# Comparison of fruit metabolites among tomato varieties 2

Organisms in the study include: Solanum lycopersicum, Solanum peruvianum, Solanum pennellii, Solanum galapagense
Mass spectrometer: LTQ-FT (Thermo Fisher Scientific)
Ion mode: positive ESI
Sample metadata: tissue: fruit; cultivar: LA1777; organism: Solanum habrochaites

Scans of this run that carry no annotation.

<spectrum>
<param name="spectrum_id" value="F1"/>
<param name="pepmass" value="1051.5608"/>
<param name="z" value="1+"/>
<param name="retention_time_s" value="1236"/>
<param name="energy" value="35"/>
<peakList>
  <Peak mz="414.330" intensity="8"/>
  <Peak mz="415.409" intensity="7"/>
  <Peak mz="432.368" intensity="47"/>
  <Peak mz="433.473" intensity="67"/>
  <Peak mz="475.373" intensity="3"/>
  <Peak mz="510.412" intensity="7"/>
  <Peak mz="511.491" intensity="9"/>
  <Peak mz="528.421" intensity="3"/>
  <Peak mz="529.281" intensity="3"/>
  <Peak mz="540.665" intensity="6"/>
  <Peak mz="558.379" intensity="5"/>
  <Peak mz="559.430" intensity="8"/>
  <Peak mz="576.328" intensity="6"/>
  <Peak mz="577.459" intensity="9"/>
  <Peak mz="594.440" intensity="27"/>
  <Peak mz="595.442" intensity="42"/>
  <Peak mz="726.268" intensity="3"/>
  <Peak mz="727.454" intensity="5"/>
  <Peak mz="756.387" intensity="6"/>
  <Peak mz="757.441" intensity="15"/>
  <Peak mz="871.437" intensity="5"/>
  <Peak mz="888.498" intensity="2"/>
  <Peak mz="889.463" intensity="14"/>
  <Peak mz="900.769" intensity="2"/>
  <Peak mz="901.557" intensity="4"/>
  <Peak mz="919.318" intensity="27"/>
  <Peak mz="1015.493" intensity="11"/>
  <Peak mz="1033.426" intensity="100"/>
</peakList>
</spectrum>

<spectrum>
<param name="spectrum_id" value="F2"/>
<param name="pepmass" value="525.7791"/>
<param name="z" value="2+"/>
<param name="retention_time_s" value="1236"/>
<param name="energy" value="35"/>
<peakList>
  <Peak mz="241.153" intensity="20"/>
  <Peak mz="259.044" intensity="33"/>
  <Peak mz="277.112" intensity="18"/>
  <Peak mz="333.246" intensity="9"/>
  <Peak mz="341.164" intensity="11"/>
  <Peak mz="345.327" intensity="10"/>
  <Peak mz="363.029" intensity="16"/>
  <Peak mz="363.695" intensity="18"/>
  <Peak mz="380.329" intensity="8"/>
  <Peak mz="384.680" intensity="8"/>
  <Peak mz="428.929" intensity="9"/>
  <Peak mz="430.040" intensity="19"/>
  <Peak mz="435.792" intensity="21"/>
  <Peak mz="438.701" intensity="10"/>
  <Peak mz="439.489" intensity="8"/>
  <Peak mz="463.013" intensity="10"/>
  <Peak mz="464.885" intensity="22"/>
  <Peak mz="481.279" intensity="64"/>
  <Peak mz="482.199" intensity="14"/>
  <Peak mz="489.148" intensity="18"/>
  <Peak mz="506.827" intensity="62"/>
  <Peak mz="507.589" intensity="10"/>
  <Peak mz="508.333" intensity="57"/>
  <Peak mz="511.229" intensity="11"/>
  <Peak mz="651.511" intensity="16"/>
  <Peak mz="721.229" intensity="100"/>
  <Peak mz="722.132" intensity="42"/>
  <Peak mz="918.614" intensity="8"/>
</peakList>
</spectrum>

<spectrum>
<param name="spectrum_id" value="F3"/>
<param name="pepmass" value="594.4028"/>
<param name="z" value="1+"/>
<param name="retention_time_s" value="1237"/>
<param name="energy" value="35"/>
<peakList>
  <Peak mz="185.140" intensity="2"/>
  <Peak mz="187.234" intensity="1"/>
  <Peak mz="199.146" intensity="3"/>
  <Peak mz="213.223" intensity="1"/>
  <Peak mz="215.262" intensity="2"/>
  <Peak mz="227.246" intensity="2"/>
  <Peak mz="243.228" intensity="2"/>
  <Peak mz="253.241" intensity="1"/>
  <Peak mz="255.233" intensity="100"/>
  <Peak mz="257.230" intensity="2"/>
  <Peak mz="273.283" intensity="26"/>
  <Peak mz="368.326" intensity="3"/>
  <Peak mz="369.285" intensity="4"/>
  <Peak mz="370.349" intensity="2"/>
  <Peak mz="386.392" intensity="7"/>
  <Peak mz="388.388" intensity="3"/>
  <Peak mz="396.190" intensity="2"/>
  <Peak mz="397.408" intensity="4"/>
  <Peak mz="414.350" intensity="4"/>
  <Peak mz="417.418" intensity="1"/>
  <Peak mz="432.453" intensity="2"/>
  <Peak mz="435.235" intensity="22"/>
  <Peak mz="530.538" intensity="1"/>
  <Peak mz="548.431" intensity="7"/>
  <Peak mz="558.257" intensity="2"/>
  <Peak mz="559.507" intensity="3"/>
  <Peak mz="576.399" intensity="43"/>
  <Peak mz="577.405" intensity="1"/>
</peakList>
</spectrum>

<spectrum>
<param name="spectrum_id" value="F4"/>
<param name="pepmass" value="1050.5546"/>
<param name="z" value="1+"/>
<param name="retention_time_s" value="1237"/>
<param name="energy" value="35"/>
<peakList>
  <Peak mz="396.401" intensity="2"/>
  <Peak mz="414.414" intensity="9"/>
  <Peak mz="431.854" intensity="3"/>
  <Peak mz="432.463" intensity="37"/>
  <Peak mz="498.495" intensity="1"/>
  <Peak mz="510.466" intensity="6"/>
  <Peak mz="528.344" intensity="3"/>
  <Peak mz="540.304" intensity="2"/>
  <Peak mz="558.306" intensity="5"/>
  <Peak mz="576.367" intensity="8"/>
  <Peak mz="594.427" intensity="24"/>
  <Peak mz="726.504" intensity="1"/>
  <Peak mz="756.371" intensity="7"/>
  <Peak mz="870.391" intensity="2"/>
  <Peak mz="888.272" intensity="6"/>
  <Peak mz="900.435" intensity="3"/>
  <Peak mz="918.337" intensity="11"/>
  <Peak mz="1014.394" intensity="11"/>
  <Peak mz="1032.476" intensity="100"/>
</peakList>
</spectrum>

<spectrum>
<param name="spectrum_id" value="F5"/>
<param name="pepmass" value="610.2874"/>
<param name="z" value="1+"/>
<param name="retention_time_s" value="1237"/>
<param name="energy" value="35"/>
<peakList>
  <Peak mz="174.074" intensity="2"/>
  <Peak mz="192.109" intensity="2"/>
  <Peak mz="195.099" intensity="16"/>
  <Peak mz="196.100" intensity="7"/>
  <Peak mz="224.010" intensity="2"/>
  <Peak mz="236.207" intensity="6"/>
  <Peak mz="237.189" intensity="4"/>
  <Peak mz="299.252" intensity="2"/>
  <Peak mz="337.169" intensity="3"/>
  <Peak mz="365.085" intensity="5"/>
  <Peak mz="366.152" intensity="15"/>
  <Peak mz="367.176" intensity="3"/>
  <Peak mz="368.370" intensity="5"/>
  <Peak mz="369.320" intensity="10"/>
  <Peak mz="381.152" intensity="2"/>
  <Peak mz="397.230" intensity="45"/>
  <Peak mz="398.221" intensity="96"/>
  <Peak mz="399.382" intensity="2"/>
  <Peak mz="414.216" intensity="2"/>
  <Peak mz="434.319" intensity="2"/>
  <Peak mz="435.291" intensity="3"/>
  <Peak mz="436.197" intensity="6"/>
  <Peak mz="437.198" intensity="12"/>
  <Peak mz="448.244" intensity="48"/>
  <Peak mz="449.242" intensity="100"/>
  <Peak mz="578.211" intensity="36"/>
  <Peak mz="592.233" intensity="5"/>
  <Peak mz="593.194" intensity="2"/>
</peakList>
</spectrum>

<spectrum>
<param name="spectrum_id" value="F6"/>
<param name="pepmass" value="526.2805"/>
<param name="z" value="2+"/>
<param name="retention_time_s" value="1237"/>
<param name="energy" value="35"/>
<peakList>
  <Peak mz="292.033" intensity="10"/>
  <Peak mz="295.066" intensity="10"/>
  <Peak mz="308.190" intensity="8"/>
  <Peak mz="327.369" intensity="14"/>
  <Peak mz="344.086" intensity="18"/>
  <Peak mz="346.778" intensity="13"/>
  <Peak mz="416.224" intensity="12"/>
  <Peak mz="429.596" intensity="13"/>
  <Peak mz="435.967" intensity="10"/>
  <Peak mz="436.724" intensity="15"/>
  <Peak mz="439.761" intensity="11"/>
  <Peak mz="456.684" intensity="16"/>
  <Peak mz="473.225" intensity="9"/>
  <Peak mz="478.407" intensity="14"/>
  <Peak mz="481.532" intensity="22"/>
  <Peak mz="482.232" intensity="9"/>
  <Peak mz="490.326" intensity="48"/>
  <Peak mz="492.318" intensity="10"/>
  <Peak mz="497.687" intensity="10"/>
  <Peak mz="508.134" intensity="100"/>
  <Peak mz="509.160" intensity="20"/>
  <Peak mz="510.550" intensity="18"/>
  <Peak mz="558.579" intensity="12"/>
  <Peak mz="566.370" intensity="11"/>
  <Peak mz="577.750" intensity="9"/>
  <Peak mz="578.425" intensity="57"/>
  <Peak mz="707.023" intensity="29"/>
  <Peak mz="721.898" intensity="30"/>
</peakList>
</spectrum>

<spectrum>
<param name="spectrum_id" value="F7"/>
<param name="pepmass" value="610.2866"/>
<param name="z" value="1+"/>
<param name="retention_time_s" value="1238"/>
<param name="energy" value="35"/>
<peakList>
  <Peak mz="174.048" intensity="3"/>
  <Peak mz="195.095" intensity="16"/>
  <Peak mz="196.225" intensity="4"/>
  <Peak mz="236.133" intensity="6"/>
  <Peak mz="237.155" intensity="4"/>
  <Peak mz="253.258" intensity="2"/>
  <Peak mz="289.334" intensity="2"/>
  <Peak mz="299.262" intensity="2"/>
  <Peak mz="337.234" intensity="4"/>
  <Peak mz="349.197" intensity="2"/>
  <Peak mz="365.220" intensity="5"/>
  <Peak mz="366.326" intensity="12"/>
  <Peak mz="368.200" intensity="6"/>
  <Peak mz="369.240" intensity="7"/>
  <Peak mz="381.371" intensity="3"/>
  <Peak mz="397.250" intensity="46"/>
  <Peak mz="398.241" intensity="100"/>
  <Peak mz="414.355" intensity="2"/>
  <Peak mz="434.397" intensity="1"/>
  <Peak mz="435.278" intensity="3"/>
  <Peak mz="436.314" intensity="8"/>
  <Peak mz="437.290" intensity="11"/>
  <Peak mz="448.230" intensity="52"/>
  <Peak mz="449.224" intensity="95"/>
  <Peak mz="577.430" intensity="5"/>
  <Peak mz="578.258" intensity="36"/>
  <Peak mz="592.278" intensity="4"/>
  <Peak mz="593.333" intensity="4"/>
</peakList>
</spectrum>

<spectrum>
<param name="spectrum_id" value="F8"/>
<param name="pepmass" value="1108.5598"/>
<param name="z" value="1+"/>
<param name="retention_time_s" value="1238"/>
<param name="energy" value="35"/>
<peakList>
  <Peak mz="412.379" intensity="2"/>
  <Peak mz="430.337" intensity="2"/>
  <Peak mz="1001.411" intensity="2"/>
  <Peak mz="1030.480" intensity="10"/>
  <Peak mz="1048.462" intensity="100"/>
  <Peak mz="1090.373" intensity="8"/>
</peakList>
</spectrum>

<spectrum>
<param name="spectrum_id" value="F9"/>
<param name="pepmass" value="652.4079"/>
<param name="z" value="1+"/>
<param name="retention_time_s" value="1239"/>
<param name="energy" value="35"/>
<peakList>
  <Peak mz="435.313" intensity="1"/>
  <Peak mz="545.237" intensity="6"/>
  <Peak mz="574.375" intensity="11"/>
  <Peak mz="592.345" intensity="100"/>
  <Peak mz="634.331" intensity="8"/>
</peakList>
</spectrum>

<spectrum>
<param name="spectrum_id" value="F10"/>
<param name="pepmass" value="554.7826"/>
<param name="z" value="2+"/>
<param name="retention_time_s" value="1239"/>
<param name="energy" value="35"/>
<peakList>
  <Peak mz="347.082" intensity="53"/>
  <Peak mz="357.263" intensity="29"/>
  <Peak mz="381.116" intensity="32"/>
  <Peak mz="393.174" intensity="26"/>
  <Peak mz="428.047" intensity="28"/>
  <Peak mz="457.457" intensity="30"/>
  <Peak mz="466.435" intensity="38"/>
  <Peak mz="467.057" intensity="33"/>
  <Peak mz="469.134" intensity="73"/>
  <Peak mz="474.281" intensity="32"/>
  <Peak mz="481.642" intensity="35"/>
  <Peak mz="505.166" intensity="43"/>
  <Peak mz="531.512" intensity="24"/>
  <Peak mz="532.920" intensity="41"/>
  <Peak mz="536.128" intensity="87"/>
  <Peak mz="537.218" intensity="94"/>
  <Peak mz="538.273" intensity="97"/>
  <Peak mz="542.303" intensity="33"/>
  <Peak mz="548.124" intensity="60"/>
  <Peak mz="576.029" intensity="40"/>
  <Peak mz="576.919" intensity="38"/>
  <Peak mz="583.266" intensity="26"/>
  <Peak mz="632.754" intensity="39"/>
  <Peak mz="678.971" intensity="26"/>
  <Peak mz="682.599" intensity="65"/>
  <Peak mz="691.186" intensity="100"/>
  <Peak mz="734.075" intensity="40"/>
  <Peak mz="813.707" intensity="50"/>
</peakList>
</spectrum>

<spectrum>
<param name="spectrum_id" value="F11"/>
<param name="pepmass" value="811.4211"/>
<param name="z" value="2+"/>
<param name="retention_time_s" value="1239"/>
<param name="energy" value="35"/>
<peakList>
  <Peak mz="308.255" intensity="3"/>
  <Peak mz="538.330" intensity="3"/>
  <Peak mz="666.242" intensity="14"/>
  <Peak mz="666.997" intensity="3"/>
  <Peak mz="671.372" intensity="3"/>
  <Peak mz="680.250" intensity="56"/>
  <Peak mz="680.964" intensity="16"/>
  <Peak mz="722.813" intensity="14"/>
  <Peak mz="723.435" intensity="5"/>
  <Peak mz="727.836" intensity="4"/>
  <Peak mz="728.552" intensity="4"/>
  <Peak mz="736.740" intensity="100"/>
  <Peak mz="737.475" intensity="35"/>
  <Peak mz="788.389" intensity="23"/>
  <Peak mz="789.133" intensity="7"/>
  <Peak mz="793.733" intensity="10"/>
  <Peak mz="794.448" intensity="4"/>
  <Peak mz="801.965" intensity="6"/>
  <Peak mz="995.366" intensity="4"/>
  <Peak mz="1065.491" intensity="6"/>
  <Peak mz="1066.529" intensity="9"/>
  <Peak mz="1067.460" intensity="3"/>
  <Peak mz="1164.490" intensity="7"/>
  <Peak mz="1165.495" intensity="22"/>
  <Peak mz="1166.487" intensity="7"/>
  <Peak mz="1221.606" intensity="4"/>
  <Peak mz="1222.591" intensity="7"/>
  <Peak mz="1223.663" intensity="2"/>
</peakList>
</spectrum>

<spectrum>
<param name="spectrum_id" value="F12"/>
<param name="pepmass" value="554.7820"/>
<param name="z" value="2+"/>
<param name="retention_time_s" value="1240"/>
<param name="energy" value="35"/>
<peakList>
  <Peak mz="347.198" intensity="42"/>
  <Peak mz="361.383" intensity="18"/>
  <Peak mz="374.347" intensity="18"/>
  <Peak mz="392.896" intensity="21"/>
  <Peak mz="451.740" intensity="20"/>
  <Peak mz="465.259" intensity="17"/>
  <Peak mz="469.749" intensity="23"/>
  <Peak mz="484.066" intensity="29"/>
  <Peak mz="489.895" intensity="33"/>
  <Peak mz="523.094" intensity="17"/>
  <Peak mz="530.165" intensity="25"/>
  <Peak mz="533.915" intensity="30"/>
  <Peak mz="534.782" intensity="26"/>
  <Peak mz="536.142" intensity="99"/>
  <Peak mz="537.203" intensity="83"/>
  <Peak mz="538.373" intensity="100"/>
  <Peak mz="541.418" intensity="17"/>
  <Peak mz="548.188" intensity="49"/>
  <Peak mz="576.289" intensity="22"/>
  <Peak mz="613.752" intensity="23"/>
  <Peak mz="630.196" intensity="24"/>
  <Peak mz="632.968" intensity="70"/>
  <Peak mz="677.617" intensity="33"/>
  <Peak mz="683.323" intensity="25"/>
  <Peak mz="690.487" intensity="69"/>
  <Peak mz="691.306" intensity="47"/>
  <Peak mz="702.638" intensity="26"/>
  <Peak mz="821.978" intensity="22"/>
</peakList>
</spectrum>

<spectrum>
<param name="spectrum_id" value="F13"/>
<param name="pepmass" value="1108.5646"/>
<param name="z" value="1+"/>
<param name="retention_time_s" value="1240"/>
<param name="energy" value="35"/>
<peakList>
  <Peak mz="412.414" intensity="2"/>
  <Peak mz="472.339" intensity="1"/>
  <Peak mz="574.472" intensity="1"/>
  <Peak mz="1001.321" intensity="4"/>
  <Peak mz="1030.432" intensity="10"/>
  <Peak mz="1048.400" intensity="100"/>
  <Peak mz="1090.476" intensity="9"/>
</peakList>
</spectrum>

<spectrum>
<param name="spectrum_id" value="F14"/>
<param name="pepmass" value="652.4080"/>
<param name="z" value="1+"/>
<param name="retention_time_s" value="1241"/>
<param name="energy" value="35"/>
<peakList>
  <Peak mz="435.179" intensity="2"/>
  <Peak mz="545.353" intensity="6"/>
  <Peak mz="563.099" intensity="1"/>
  <Peak mz="574.345" intensity="10"/>
  <Peak mz="577.286" intensity="1"/>
  <Peak mz="592.391" intensity="100"/>
  <Peak mz="634.359" intensity="8"/>
</peakList>
</spectrum>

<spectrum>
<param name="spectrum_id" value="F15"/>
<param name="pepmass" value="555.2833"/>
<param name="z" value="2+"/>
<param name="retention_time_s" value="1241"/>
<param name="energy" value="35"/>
<peakList>
  <Peak mz="206.302" intensity="11"/>
  <Peak mz="321.259" intensity="10"/>
  <Peak mz="329.250" intensity="10"/>
  <Peak mz="347.202" intensity="11"/>
  <Peak mz="348.166" intensity="10"/>
  <Peak mz="359.389" intensity="10"/>
  <Peak mz="363.057" intensity="40"/>
  <Peak mz="394.232" intensity="16"/>
  <Peak mz="407.321" intensity="28"/>
  <Peak mz="469.465" intensity="10"/>
  <Peak mz="473.067" intensity="11"/>
  <Peak mz="486.287" intensity="16"/>
  <Peak mz="491.277" intensity="15"/>
  <Peak mz="499.649" intensity="11"/>
  <Peak mz="505.289" intensity="23"/>
  <Peak mz="509.087" intensity="12"/>
  <Peak mz="522.860" intensity="17"/>
  <Peak mz="523.464" intensity="11"/>
  <Peak mz="531.335" intensity="28"/>
  <Peak mz="537.061" intensity="100"/>
  <Peak mz="538.223" intensity="77"/>
  <Peak mz="538.921" intensity="11"/>
  <Peak mz="542.982" intensity="28"/>
  <Peak mz="546.232" intensity="15"/>
  <Peak mz="583.130" intensity="10"/>
  <Peak mz="623.436" intensity="12"/>
  <Peak mz="635.229" intensity="15"/>
  <Peak mz="636.449" intensity="19"/>
</peakList>
</spectrum>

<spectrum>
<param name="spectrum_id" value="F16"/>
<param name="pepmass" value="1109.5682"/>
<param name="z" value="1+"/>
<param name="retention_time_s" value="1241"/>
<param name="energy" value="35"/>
<peakList>
  <Peak mz="1002.349" intensity="3"/>
  <Peak mz="1031.376" intensity="9"/>
  <Peak mz="1049.408" intensity="100"/>
  <Peak mz="1091.363" intensity="7"/>
</peakList>
</spectrum>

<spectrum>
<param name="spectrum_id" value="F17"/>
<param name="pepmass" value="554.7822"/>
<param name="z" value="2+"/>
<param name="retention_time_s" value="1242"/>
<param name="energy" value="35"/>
<peakList>
  <Peak mz="382.504" intensity="20"/>
  <Peak mz="391.968" intensity="21"/>
  <Peak mz="407.041" intensity="18"/>
  <Peak mz="473.384" intensity="19"/>
  <Peak mz="491.825" intensity="20"/>
  <Peak mz="499.428" intensity="23"/>
  <Peak mz="504.712" intensity="21"/>
  <Peak mz="508.223" intensity="20"/>
  <Peak mz="509.015" intensity="20"/>
  <Peak mz="519.454" intensity="20"/>
  <Peak mz="528.492" intensity="29"/>
  <Peak mz="532.871" intensity="45"/>
  <Peak mz="533.772" intensity="21"/>
  <Peak mz="536.175" intensity="100"/>
  <Peak mz="537.201" intensity="81"/>
  <Peak mz="538.255" intensity="84"/>
  <Peak mz="539.414" intensity="33"/>
  <Peak mz="540.917" intensity="18"/>
  <Peak mz="541.806" intensity="21"/>
  <Peak mz="542.676" intensity="21"/>
  <Peak mz="547.929" intensity="37"/>
  <Peak mz="576.304" intensity="43"/>
  <Peak mz="631.547" intensity="32"/>
  <Peak mz="632.588" intensity="39"/>
  <Peak mz="633.405" intensity="33"/>
  <Peak mz="691.148" intensity="65"/>
  <Peak mz="692.138" intensity="33"/>
  <Peak mz="703.466" intensity="21"/>
</peakList>
</spectrum>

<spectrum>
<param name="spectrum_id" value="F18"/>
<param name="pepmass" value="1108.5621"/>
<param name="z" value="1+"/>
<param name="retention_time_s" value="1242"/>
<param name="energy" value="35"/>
<peakList>
  <Peak mz="412.367" intensity="1"/>
  <Peak mz="430.357" intensity="1"/>
  <Peak mz="1001.400" intensity="3"/>
  <Peak mz="1030.434" intensity="10"/>
  <Peak mz="1048.423" intensity="100"/>
  <Peak mz="1090.370" intensity="9"/>
</peakList>
</spectrum>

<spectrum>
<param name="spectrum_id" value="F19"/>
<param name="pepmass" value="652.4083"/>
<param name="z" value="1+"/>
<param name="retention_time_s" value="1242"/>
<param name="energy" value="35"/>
<peakList>
  <Peak mz="435.241" intensity="1"/>
  <Peak mz="545.327" intensity="7"/>
  <Peak mz="574.444" intensity="12"/>
  <Peak mz="592.365" intensity="100"/>
  <Peak mz="634.335" intensity="7"/>
</peakList>
</spectrum>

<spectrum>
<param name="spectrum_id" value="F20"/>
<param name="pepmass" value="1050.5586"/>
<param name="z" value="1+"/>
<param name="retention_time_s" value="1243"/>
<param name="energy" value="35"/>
<peakList>
  <Peak mz="396.425" intensity="2"/>
  <Peak mz="414.416" intensity="5"/>
  <Peak mz="432.424" intensity="4"/>
  <Peak mz="558.363" intensity="1"/>
  <Peak mz="576.499" intensity="5"/>
  <Peak mz="594.378" intensity="2"/>
  <Peak mz="756.424" intensity="1"/>
  <Peak mz="900.591" intensity="4"/>
  <Peak mz="918.431" intensity="2"/>
  <Peak mz="1014.430" intensity="12"/>
  <Peak mz="1032.481" intensity="100"/>
</peakList>
</spectrum>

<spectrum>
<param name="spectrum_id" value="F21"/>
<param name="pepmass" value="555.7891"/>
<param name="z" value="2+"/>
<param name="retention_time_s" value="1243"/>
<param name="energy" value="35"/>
<peakList>
  <Peak mz="221.674" intensity="9"/>
  <Peak mz="294.762" intensity="19"/>
  <Peak mz="363.160" intensity="18"/>
  <Peak mz="379.420" intensity="8"/>
  <Peak mz="393.678" intensity="27"/>
  <Peak mz="399.182" intensity="8"/>
  <Peak mz="404.827" intensity="14"/>
  <Peak mz="407.131" intensity="9"/>
  <Peak mz="428.220" intensity="8"/>
  <Peak mz="438.721" intensity="19"/>
  <Peak mz="456.947" intensity="19"/>
  <Peak mz="474.559" intensity="18"/>
  <Peak mz="500.061" intensity="8"/>
  <Peak mz="509.243" intensity="28"/>
  <Peak mz="511.456" intensity="12"/>
  <Peak mz="519.247" intensity="7"/>
  <Peak mz="524.055" intensity="8"/>
  <Peak mz="533.991" intensity="12"/>
  <Peak mz="537.092" intensity="61"/>
  <Peak mz="538.171" intensity="100"/>
  <Peak mz="539.348" intensity="25"/>
  <Peak mz="543.376" intensity="12"/>
  <Peak mz="546.737" intensity="26"/>
  <Peak mz="548.031" intensity="9"/>
  <Peak mz="636.113" intensity="28"/>
  <Peak mz="636.727" intensity="16"/>
  <Peak mz="637.575" intensity="9"/>
  <Peak mz="655.568" intensity="10"/>
</peakList>
</spectrum>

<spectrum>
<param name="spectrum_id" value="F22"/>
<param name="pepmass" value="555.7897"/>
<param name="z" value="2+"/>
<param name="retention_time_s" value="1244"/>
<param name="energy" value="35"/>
<peakList>
  <Peak mz="294.990" intensity="12"/>
  <Peak mz="354.249" intensity="8"/>
  <Peak mz="363.270" intensity="20"/>
  <Peak mz="375.147" intensity="17"/>
  <Peak mz="393.224" intensity="20"/>
  <Peak mz="394.279" intensity="13"/>
  <Peak mz="435.281" intensity="13"/>
  <Peak mz="445.102" intensity="11"/>
  <Peak mz="456.273" intensity="11"/>
  <Peak mz="474.333" intensity="12"/>
  <Peak mz="492.797" intensity="10"/>
  <Peak mz="501.392" intensity="17"/>
  <Peak mz="505.319" intensity="19"/>
  <Peak mz="508.921" intensity="14"/>
  <Peak mz="519.284" intensity="10"/>
  <Peak mz="523.171" intensity="9"/>
  <Peak mz="524.356" intensity="17"/>
  <Peak mz="531.749" intensity="8"/>
  <Peak mz="537.050" intensity="73"/>
  <Peak mz="538.199" intensity="100"/>
  <Peak mz="543.497" intensity="19"/>
  <Peak mz="546.838" intensity="20"/>
  <Peak mz="583.321" intensity="8"/>
  <Peak mz="635.926" intensity="20"/>
  <Peak mz="636.554" intensity="60"/>
  <Peak mz="692.488" intensity="22"/>
  <Peak mz="740.273" intensity="9"/>
  <Peak mz="926.238" intensity="9"/>
</peakList>
</spectrum>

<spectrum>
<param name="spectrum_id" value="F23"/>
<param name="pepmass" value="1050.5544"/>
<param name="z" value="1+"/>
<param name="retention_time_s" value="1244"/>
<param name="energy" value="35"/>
<peakList>
  <Peak mz="396.428" intensity="2"/>
  <Peak mz="414.379" intensity="6"/>
  <Peak mz="432.460" intensity="4"/>
  <Peak mz="558.588" intensity="1"/>
  <Peak mz="576.340" intensity="5"/>
  <Peak mz="594.530" intensity="2"/>
  <Peak mz="756.448" intensity="1"/>
  <Peak mz="870.514" intensity="1"/>
  <Peak mz="900.468" intensity="4"/>
  <Peak mz="918.626" intensity="2"/>
  <Peak mz="1014.543" intensity="13"/>
  <Peak mz="1032.510" intensity="100"/>
</peakList>
</spectrum>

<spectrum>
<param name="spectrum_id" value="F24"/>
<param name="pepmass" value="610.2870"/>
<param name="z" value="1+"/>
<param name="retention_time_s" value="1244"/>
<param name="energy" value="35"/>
<peakList>
  <Peak mz="174.118" intensity="3"/>
  <Peak mz="195.035" intensity="14"/>
  <Peak mz="196.147" intensity="6"/>
  <Peak mz="223.990" intensity="2"/>
  <Peak mz="236.239" intensity="6"/>
  <Peak mz="237.223" intensity="4"/>
  <Peak mz="337.189" intensity="3"/>
  <Peak mz="348.163" intensity="2"/>
  <Peak mz="349.294" intensity="2"/>
  <Peak mz="354.193" intensity="2"/>
  <Peak mz="365.274" intensity="6"/>
  <Peak mz="366.257" intensity="14"/>
  <Peak mz="368.204" intensity="6"/>
  <Peak mz="369.257" intensity="10"/>
  <Peak mz="397.267" intensity="48"/>
  <Peak mz="398.239" intensity="100"/>
  <Peak mz="413.261" intensity="2"/>
  <Peak mz="414.436" intensity="2"/>
  <Peak mz="434.172" intensity="3"/>
  <Peak mz="435.224" intensity="2"/>
  <Peak mz="436.179" intensity="7"/>
  <Peak mz="437.247" intensity="8"/>
  <Peak mz="448.152" intensity="53"/>
  <Peak mz="449.188" intensity="96"/>
  <Peak mz="561.348" intensity="2"/>
  <Peak mz="578.224" intensity="36"/>
  <Peak mz="592.232" intensity="4"/>
  <Peak mz="593.299" intensity="4"/>
</peakList>
</spectrum>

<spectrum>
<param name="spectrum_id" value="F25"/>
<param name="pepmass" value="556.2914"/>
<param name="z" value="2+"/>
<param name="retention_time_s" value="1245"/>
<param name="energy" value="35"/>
<peakList>
  <Peak mz="217.155" intensity="44"/>
  <Peak mz="252.220" intensity="15"/>
  <Peak mz="294.938" intensity="20"/>
  <Peak mz="332.886" intensity="22"/>
  <Peak mz="336.285" intensity="15"/>
  <Peak mz="376.101" intensity="16"/>
  <Peak mz="408.331" intensity="22"/>
  <Peak mz="427.122" intensity="17"/>
  <Peak mz="434.928" intensity="20"/>
  <Peak mz="459.083" intensity="17"/>
  <Peak mz="472.426" intensity="16"/>
  <Peak mz="486.499" intensity="26"/>
  <Peak mz="492.236" intensity="21"/>
  <Peak mz="509.168" intensity="14"/>
  <Peak mz="509.960" intensity="49"/>
  <Peak mz="512.194" intensity="18"/>
  <Peak mz="513.789" intensity="35"/>
  <Peak mz="515.343" intensity="15"/>
  <Peak mz="524.090" intensity="24"/>
  <Peak mz="526.628" intensity="15"/>
  <Peak mz="531.612" intensity="15"/>
  <Peak mz="534.066" intensity="19"/>
  <Peak mz="538.093" intensity="79"/>
  <Peak mz="539.163" intensity="100"/>
  <Peak mz="540.195" intensity="63"/>
  <Peak mz="589.703" intensity="17"/>
  <Peak mz="637.432" intensity="67"/>
  <Peak mz="752.466" intensity="20"/>
</peakList>
</spectrum>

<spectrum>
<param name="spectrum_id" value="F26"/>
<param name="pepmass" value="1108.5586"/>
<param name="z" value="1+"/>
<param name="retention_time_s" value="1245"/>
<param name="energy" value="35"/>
<peakList>
  <Peak mz="383.355" intensity="1"/>
  <Peak mz="412.299" intensity="2"/>
  <Peak mz="430.246" intensity="1"/>
  <Peak mz="574.412" intensity="1"/>
  <Peak mz="592.557" intensity="1"/>
  <Peak mz="1001.443" intensity="3"/>
  <Peak mz="1030.424" intensity="12"/>
  <Peak mz="1048.430" intensity="100"/>
  <Peak mz="1090.520" intensity="9"/>
</peakList>
</spectrum>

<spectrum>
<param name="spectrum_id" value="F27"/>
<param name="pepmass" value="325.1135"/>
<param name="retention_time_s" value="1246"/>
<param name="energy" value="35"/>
<peakList>
  <Peak mz="109.132" intensity="1"/>
  <Peak mz="127.131" intensity="3"/>
  <Peak mz="145.024" intensity="10"/>
  <Peak mz="163.006" intensity="17"/>
  <Peak mz="212.223" intensity="4"/>
  <Peak mz="213.122" intensity="1"/>
  <Peak mz="264.957" intensity="1"/>
  <Peak mz="268.148" intensity="100"/>
  <Peak mz="269.168" intensity="84"/>
  <Peak mz="270.935" intensity="5"/>
  <Peak mz="282.104" intensity="6"/>
  <Peak mz="288.850" intensity="6"/>
  <Peak mz="293.103" intensity="2"/>
  <Peak mz="297.052" intensity="1"/>
  <Peak mz="307.093" intensity="7"/>
</peakList>
</spectrum>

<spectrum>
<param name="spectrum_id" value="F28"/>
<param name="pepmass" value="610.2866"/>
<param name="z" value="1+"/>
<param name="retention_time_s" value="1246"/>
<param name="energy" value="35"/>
<peakList>
  <Peak mz="192.002" intensity="2"/>
  <Peak mz="195.067" intensity="14"/>
  <Peak mz="196.069" intensity="6"/>
  <Peak mz="236.209" intensity="8"/>
  <Peak mz="336.252" intensity="1"/>
  <Peak mz="337.235" intensity="2"/>
  <Peak mz="349.239" intensity="3"/>
  <Peak mz="355.342" intensity="2"/>
  <Peak mz="365.210" intensity="6"/>
  <Peak mz="366.293" intensity="13"/>
  <Peak mz="368.356" intensity="6"/>
  <Peak mz="369.331" intensity="9"/>
  <Peak mz="380.227" intensity="2"/>
  <Peak mz="381.179" intensity="1"/>
  <Peak mz="397.176" intensity="52"/>
  <Peak mz="398.234" intensity="94"/>
  <Peak mz="405.214" intensity="3"/>
  <Peak mz="414.207" intensity="2"/>
  <Peak mz="434.088" intensity="1"/>
  <Peak mz="435.141" intensity="3"/>
  <Peak mz="436.100" intensity="7"/>
  <Peak mz="437.139" intensity="15"/>
  <Peak mz="448.186" intensity="55"/>
  <Peak mz="449.214" intensity="100"/>
  <Peak mz="578.176" intensity="43"/>
  <Peak mz="581.410" intensity="2"/>
  <Peak mz="592.385" intensity="4"/>
  <Peak mz="593.398" intensity="4"/>
</peakList>
</spectrum>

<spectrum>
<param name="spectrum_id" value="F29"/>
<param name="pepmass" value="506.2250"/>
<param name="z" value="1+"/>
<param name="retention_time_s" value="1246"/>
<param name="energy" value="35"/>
<peakList>
  <Peak mz="145.171" intensity="3"/>
  <Peak mz="163.010" intensity="17"/>
  <Peak mz="165.102" intensity="7"/>
  <Peak mz="271.115" intensity="9"/>
  <Peak mz="288.864" intensity="15"/>
  <Peak mz="324.901" intensity="100"/>
  <Peak mz="342.211" intensity="10"/>
  <Peak mz="488.280" intensity="2"/>
</peakList>
</spectrum>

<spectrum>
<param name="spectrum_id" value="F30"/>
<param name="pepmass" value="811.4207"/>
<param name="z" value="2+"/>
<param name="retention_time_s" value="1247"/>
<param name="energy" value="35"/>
<peakList>
  <Peak mz="308.158" intensity="2"/>
  <Peak mz="456.286" intensity="2"/>
  <Peak mz="666.204" intensity="13"/>
  <Peak mz="666.982" intensity="7"/>
  <Peak mz="671.521" intensity="2"/>
  <Peak mz="680.250" intensity="52"/>
  <Peak mz="681.001" intensity="18"/>
  <Peak mz="722.760" intensity="12"/>
  <Peak mz="723.449" intensity="4"/>
  <Peak mz="728.048" intensity="8"/>
  <Peak mz="736.782" intensity="100"/>
  <Peak mz="737.472" intensity="39"/>
  <Peak mz="780.264" intensity="2"/>
  <Peak mz="788.300" intensity="16"/>
  <Peak mz="789.127" intensity="8"/>
  <Peak mz="793.585" intensity="11"/>
  <Peak mz="794.393" intensity="5"/>
  <Peak mz="801.954" intensity="3"/>
  <Peak mz="994.445" intensity="3"/>
  <Peak mz="995.363" intensity="3"/>
  <Peak mz="1065.361" intensity="5"/>
  <Peak mz="1066.541" intensity="7"/>
  <Peak mz="1067.567" intensity="2"/>
  <Peak mz="1164.579" intensity="12"/>
  <Peak mz="1165.482" intensity="18"/>
  <Peak mz="1166.448" intensity="4"/>
  <Peak mz="1221.521" intensity="4"/>
  <Peak mz="1222.538" intensity="9"/>
</peakList>
</spectrum>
